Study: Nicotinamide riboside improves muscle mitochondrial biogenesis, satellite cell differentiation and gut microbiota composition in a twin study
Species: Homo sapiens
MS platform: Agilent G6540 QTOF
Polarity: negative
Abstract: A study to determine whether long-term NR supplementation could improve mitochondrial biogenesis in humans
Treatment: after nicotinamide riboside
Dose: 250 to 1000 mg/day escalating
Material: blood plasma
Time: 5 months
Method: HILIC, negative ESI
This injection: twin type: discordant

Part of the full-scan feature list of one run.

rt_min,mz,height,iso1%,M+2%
1.40,669.005,9.6e2,-,-
1.40,718.997,9.2e2,-,-
1.40,671.004,9.2e2,-,-
1.40,544.998,8.4e2,-,-
1.42,611.001,1.1e3,-,-
1.42,456.996,1.1e3,-,-
1.42,783.011,8.3e2,-,-
1.43,396.994,1.2e3,-,-
1.43,488.999,1.1e3,-,-
1.43,648.999,1.0e3,-,-
1.43,410.998,9.8e2,-,-
1.44,532.999,1.1e3,-,-
1.44,478.997,1.1e3,-,-
1.44,681.000,1.0e3,-,-
1.44,687.008,1.0e3,-,-
1.44,593.000,9.9e2,-,-
1.44,494.998,9.8e2,-,-
1.44,404.998,9.8e2,-,-
1.44,733.004,9.3e2,-,-
1.44,823.001,9.2e2,-,-
1.44,629.007,8.8e2,-,-
1.44,750.998,8.1e2,-,-
1.45,342.991,1.1e3,-,-
1.45,759.000,1.0e3,-,-
1.45,618.998,9.2e2,-,-
1.45,602.993,8.9e2,-,-
1.45,266.992,8.4e2,-,-
1.45,304.987,8.3e2,-,-
1.45,442.998,8.2e2,-,-
1.46,362.990,1.1e3,-,-
1.46,444.993,1.0e3,-,-
1.46,683.001,9.7e2,-,-
1.46,496.996,9.7e2,-,-
1.46,511.000,9.4e2,-,-
1.46,646.998,9.3e2,-,-
1.46,539.002,9.0e2,-,-
1.46,284.997,8.8e2,-,-
1.46,847.010,8.3e2,-,-
1.47,534.996,1.2e3,-,-
1.47,420.996,1.1e3,-,-
1.47,476.994,1.1e3,-,-
1.47,448.998,1.1e3,-,-
1.47,292.988,1.0e3,-,-
1.47,554.997,1.0e3,-,-
1.47,492.997,1.0e3,-,-
1.47,465.002,9.5e2,-,-
1.47,412.996,9.5e2,-,-
1.47,749.005,9.2e2,-,-
1.47,530.999,9.2e2,-,-
1.47,543.002,9.1e2,-,-
1.47,787.001,8.4e2,-,-
1.48,499.000,1.2e3,-,-
1.48,352.986,1.2e3,-,-
1.48,587.002,1.2e3,-,-
1.48,392.995,1.1e3,-,-
1.48,526.996,1.1e3,-,-
1.48,296.998,1.0e3,-,-
1.48,294.990,1.0e3,-,-
1.48,259.000,9.8e2,-,-
1.48,684.992,9.5e2,-,-
1.48,571.000,9.1e2,-,-
1.48,779.001,9.0e2,-,-
1.48,740.998,8.9e2,-,-
1.48,240.990,8.6e2,-,-
1.48,731.005,8.5e2,-,-
1.48,795.006,8.3e2,-,-
1.48,192.991,8.2e2,-,-
1.49,520.989,1.2e3,-,-
1.49,376.987,1.2e3,-,-
1.49,424.991,1.1e3,-,-
1.49,595.002,1.1e3,-,-
1.49,632.995,1.0e3,-,-
1.49,651.005,1.0e3,-,-
1.49,608.995,9.6e2,-,-
1.49,601.001,9.6e2,-,-
1.49,560.999,9.6e2,-,-
1.49,664.999,9.2e2,-,-
1.49,854.994,8.7e2,-,-
1.49,737.001,8.7e2,-,-
1.49,801.007,8.6e2,-,-
1.49,705.001,8.6e2,-,-
1.50,366.995,1.2e3,-,-
1.50,446.994,1.1e3,-,-
1.50,558.993,9.5e2,-,-
1.50,262.994,9.2e2,-,-
1.51,470.993,1.2e3,-,-
1.51,663.010,1.1e3,-,-
1.51,302.990,1.1e3,-,-
1.51,569.004,9.8e2,-,-
1.51,360.991,9.5e2,-,-
1.51,695.002,9.4e2,-,-
1.51,616.994,9.2e2,-,-
1.51,839.009,9.1e2,-,-
1.51,222.765,8.8e2,-,-
1.52,406.999,1.2e3,-,-
1.52,715.006,1.1e3,-,-
1.52,563.001,1.0e3,-,-
1.52,182.825,9.8e2,-,-
1.52,454.998,9.7e2,-,-
1.52,743.004,8.9e2,-,-
